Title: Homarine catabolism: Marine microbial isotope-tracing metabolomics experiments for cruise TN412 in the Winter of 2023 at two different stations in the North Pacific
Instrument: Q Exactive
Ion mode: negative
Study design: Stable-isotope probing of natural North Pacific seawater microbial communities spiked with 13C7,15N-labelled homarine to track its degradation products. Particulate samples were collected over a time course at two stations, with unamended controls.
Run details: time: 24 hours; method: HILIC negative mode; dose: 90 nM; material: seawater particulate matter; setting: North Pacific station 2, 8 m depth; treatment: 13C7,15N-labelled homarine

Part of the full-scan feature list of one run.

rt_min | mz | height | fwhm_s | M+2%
24.23 | 188.046 | 7.3e4 | 17 | -
24.23 | 63.999 | 7.3e4 | 50 | -
24.23 | 230.068 | 6.8e4 | 56 | -
24.23 | 61.027 | 6.3e4 | 17 | -
24.23 | 178.073 | 6.0e4 | 19 | -
24.23 | 89.980 | 5.9e4 | 42 | -
24.23 | 185.056 | 4.7e4 | 11 | -
24.24 | 61.001 | 3.1e5 | 23 | -
24.24 | 117.020 | 1.5e5 | 9 | -
24.24 | 82.960 | 4.4e4 | 5 | -
24.26 | 87.019 | 2.0e5 | 78 | -
24.26 | 213.074 | 1.3e5 | 13 | -
24.26 | 235.083 | 7.5e4 | 42 | -
24.26 | 198.052 | 7.3e4 | 54 | -
24.26 | 100.022 | 6.3e4 | 24 | -
24.26 | 203.093 | 5.8e4 | 15 | -
24.26 | 181.036 | 4.5e4 | 18 | -
24.26 | 94.012 | 4.1e4 | 6 | -
24.27 | 234.063 | 5.7e4 | 10 | -
24.29 | 150.959 | 8.9e4 | 89 | -
24.29 | 124.027 | 3.7e4 | 7 | -
24.29 | 149.082 | 3.4e4 | 6 | -
24.30 | 117.029 | 5.8e4 | 14 | -
24.32 | 169.025 | 6.2e4 | 44 | -
24.32 | 222.929 | 5.1e4 | 8 | -
24.33 | 144.029 | 8.9e4 | 49 | -
24.33 | 174.078 | 6.7e4 | 20 | -
24.33 | 233.068 | 5.9e4 | 15 | -
24.33 | 93.019 | 5.5e4 | 8 | -
24.33 | 175.025 | 4.9e4 | 12 | -
24.33 | 124.074 | 3.7e4 | 9 | -
24.35 | 61.988 | 6.7e4 | 9 | -
24.35 | 120.027 | 6.4e4 | 39 | -
24.35 | 174.940 | 5.2e4 | 7 | -
24.35 | 117.091 | 5.1e4 | 7 | -
24.35 | 67.001 | 5.0e4 | 18 | -
24.35 | 73.040 | 5.0e4 | 21 | -
24.35 | 205.159 | 4.3e4 | 7 | -
24.35 | 115.003 | 4.2e4 | 16 | -
24.36 | 157.011 | 5.2e4 | 6 | -
24.36 | 151.039 | 4.2e4 | 6 | -
24.38 | 157.025 | 5.1e4 | 11 | -
24.39 | 80.000 | 7.0e4 | 9 | -
24.39 | 148.014 | 5.1e4 | 16 | -
24.39 | 103.014 | 4.5e4 | 16 | -
24.39 | 100.998 | 4.1e4 | 17 | -
24.39 | 107.011 | 3.8e4 | 8 | -
24.41 | 61.017 | 2.7e5 | 10 | -
24.41 | 112.003 | 2.2e5 | 55 | -
24.41 | 112.998 | 9.5e4 | 37 | -
24.41 | 83.993 | 7.1e4 | 72 | -
24.41 | 219.052 | 6.0e4 | 17 | -
24.41 | 94.913 | 5.1e4 | 10 | -
24.41 | 114.038 | 4.9e4 | 27 | -
24.41 | 104.034 | 4.1e4 | 15 | -
24.41 | 99.044 | 3.5e4 | 8 | -
24.42 | 101.023 | 1.6e5 | 43 | -
24.42 | 96.019 | 1.6e5 | 59 | -
24.42 | 117.020 | 1.5e5 | 13 | -
24.42 | 61.998 | 1.1e5 | 27 | -
24.42 | 204.052 | 6.6e4 | 56 | -
24.42 | 176.065 | 5.1e4 | 29 | -
24.42 | 231.089 | 4.9e4 | 7 | -
24.42 | 142.014 | 4.9e4 | 9 | -
24.42 | 63.961 | 4.5e4 | 6 | -
24.42 | 136.039 | 4.4e4 | 13 | -
24.42 | 68.024 | 4.4e4 | 14 | -
24.42 | 139.061 | 4.1e4 | 6 | -
24.42 | 227.057 | 4.1e4 | 8 | -
24.44 | 76.969 | 6.1e4 | 15 | -
24.46 | 212.236 | 3.7e4 | 6 | -
24.49 | 80.013 | 9.2e4 | 11 | -
24.49 | 183.040 | 5.4e4 | 8 | -
24.50 | 127.014 | 2.0e5 | 78 | -
24.50 | 128.034 | 2.0e5 | 60 | -
24.50 | 117.019 | 1.2e5 | 5 | -
24.50 | 90.018 | 1.0e5 | 8 | -
24.50 | 131.045 | 7.4e4 | 38 | -
24.50 | 174.041 | 7.1e4 | 16 | -
24.50 | 64.018 | 6.7e4 | 59 | -
24.50 | 100.022 | 4.7e4 | 16 | -
24.50 | 101.982 | 4.6e4 | 9 | -
24.50 | 94.012 | 4.6e4 | 6 | -
24.50 | 226.914 | 3.9e4 | 20 | -
24.50 | 111.038 | 3.8e4 | 6 | -
24.52 | 82.960 | 3.5e4 | 12 | -
24.55 | 195.088 | 4.1e4 | 14 | -
24.55 | 196.036 | 4.0e4 | 6 | -
24.59 | 99.008 | 8.5e4 | 66 | -
24.59 | 165.049 | 8.1e4 | 20 | -
24.59 | 61.027 | 7.6e4 | 28 | -
24.59 | 188.954 | 6.0e4 | 14 | -
24.59 | 162.078 | 5.9e4 | 14 | -
24.59 | 115.003 | 4.8e4 | 9 | -
24.59 | 151.070 | 4.7e4 | 6 | -
24.59 | 142.014 | 4.2e4 | 6 | -
24.59 | 156.056 | 3.7e4 | 16 | -
24.59 | 205.159 | 3.6e4 | 10 | -
24.61 | 172.976 | 1.2e5 | 25 | -
24.61 | 159.040 | 7.1e4 | 4 | -
24.61 | 117.029 | 6.3e4 | 18 | -
24.61 | 169.025 | 6.3e4 | 7 | -
24.61 | 92.026 | 5.5e4 | 7 | -
24.62 | 117.019 | 1.5e5 | 8 | -
24.62 | 238.949 | 8.3e4 | 24 | -
24.62 | 233.068 | 6.7e4 | 15 | -
24.62 | 107.037 | 5.1e4 | 9 | -
24.62 | 184.036 | 4.7e4 | 14 | -
24.62 | 136.039 | 4.6e4 | 6 | -
24.62 | 103.014 | 4.4e4 | 17 | -
24.62 | 157.025 | 4.4e4 | 11 | -
24.62 | 214.933 | 4.2e4 | 14 | -
24.62 | 246.100 | 3.4e4 | 12 | -
24.64 | 76.969 | 4.6e4 | 15 | -
24.64 | 129.055 | 4.5e4 | 24 | -
24.65 | 93.019 | 6.1e4 | 26 | -
24.65 | 161.035 | 5.2e4 | 31 | -
24.65 | 194.068 | 4.9e4 | 11 | -
24.65 | 231.089 | 4.3e4 | 13 | -
24.65 | 171.138 | 4.1e4 | 19 | -
24.67 | 115.075 | 2.7e5 | 113 | -
24.67 | 88.039 | 8.1e4 | 20 | -
24.67 | 99.044 | 4.7e4 | 8 | -
24.67 | 146.024 | 3.5e4 | 9 | -
24.69 | 121.059 | 5.1e4 | 17 | -
24.69 | 219.052 | 4.8e4 | 13 | -
24.72 | 101.034 | 2.3e5 | 69 | -
24.72 | 139.014 | 1.6e5 | 65 | -
24.72 | 89.023 | 1.2e5 | 55 | -
24.72 | 93.028 | 8.8e4 | 53 | -
24.72 | 61.036 | 8.1e4 | 19 | -
24.72 | 89.980 | 5.9e4 | 12 | -
24.72 | 130.050 | 4.5e4 | 10 | -
24.72 | 82.048 | 3.8e4 | 6 | -
24.72 | 140.054 | 3.3e4 | 5 | -
24.73 | 109.003 | 1.7e5 | 26 | -
24.73 | 117.020 | 1.6e5 | 5 | -
24.73 | 157.061 | 5.9e4 | 23 | -
24.73 | 181.061 | 5.5e4 | 18 | -
24.73 | 353.877 | 5.3e4 | 13 | -
24.73 | 107.011 | 4.2e4 | 11 | -
24.73 | 196.036 | 4.2e4 | 6 | -
24.75 | 112.003 | 3.0e5 | 16 | -
24.75 | 164.082 | 9.6e4 | 29 | -
24.75 | 108.027 | 9.5e4 | 39 | -
24.75 | 61.998 | 8.9e4 | 8 | -
24.75 | 145.040 | 6.0e4 | 19 | -
24.75 | 205.159 | 5.7e4 | 8 | -
24.75 | 210.052 | 4.2e4 | 6 | -
24.75 | 161.082 | 3.6e4 | 8 | -
24.76 | 184.007 | 1.2e5 | 22 | -
24.76 | 129.091 | 1.1e5 | 36 | -
24.76 | 151.025 | 7.2e4 | 63 | -
24.76 | 451.853 | 6.1e4 | 4 | -
24.76 | 68.024 | 6.1e4 | 8 | -
24.76 | 191.093 | 5.3e4 | 7 | -
24.76 | 126.055 | 5.3e4 | 7 | -
24.78 | 114.985 | 9.3e4 | 12 | -
24.78 | 484.837 | 8.5e4 | 9 | -
24.78 | 219.088 | 7.6e4 | 13 | -
24.78 | 300.894 | 6.6e4 | 6 | -
24.78 | 153.049 | 6.3e4 | 26 | -
24.78 | 158.072 | 5.6e4 | 17 | -
24.78 | 205.036 | 4.8e4 | 8 | -
24.79 | 61.017 | 2.1e5 | 5 | -
24.79 | 292.906 | 9.4e4 | 5 | -
24.79 | 244.084 | 7.4e4 | 12 | -
24.79 | 280.906 | 6.3e4 | 11 | -
24.79 | 114.038 | 6.2e4 | 8 | -
24.79 | 112.027 | 5.7e4 | 24 | -
24.79 | 151.039 | 5.6e4 | 9 | -
24.79 | 184.062 | 5.3e4 | 9 | -
24.79 | 236.079 | 5.3e4 | 6 | -
24.81 | 87.008 | 3.0e5 | 80 | -
24.81 | 142.962 | 1.8e5 | 15 | -
24.81 | 141.965 | 1.3e5 | 18 | -
24.81 | 117.020 | 1.2e5 | 8 | -
24.81 | 87.027 | 6.4e4 | 63 | -
24.82 | 106.016 | 9.2e4 | 22 | -
24.82 | 171.040 | 8.0e4 | 48 | -
24.84 | 116.034 | 1.8e5 | 63 | -
24.84 | 226.054 | 1.6e5 | 54 | -
24.84 | 148.014 | 8.3e4 | 9 | -
24.84 | 198.078 | 8.2e4 | 11 | -
24.84 | 201.041 | 5.9e4 | 10 | -
24.85 | 115.039 | 1.4e5 | 25 | -
24.85 | 195.052 | 1.1e5 | 7 | -
24.85 | 142.025 | 8.1e4 | 73 | -
24.85 | 147.019 | 6.0e4 | 33 | -
24.85 | 203.093 | 5.9e4 | 5 | -
24.87 | 88.003 | 2.1e5 | 58 | -
24.87 | 210.059 | 2.1e5 | 14 | -
24.87 | 80.916 | 1.6e5 | 40 | -
24.87 | 196.935 | 1.5e5 | 10 | -
24.87 | 83.000 | 1.3e5 | 26 | -
24.87 | 140.034 | 9.5e4 | 24 | -
24.87 | 184.072 | 8.7e4 | 15 | -
24.87 | 165.066 | 8.3e4 | 11 | -
24.87 | 590.803 | 7.8e4 | 10 | -
24.87 | 183.041 | 6.2e4 | 12 | -
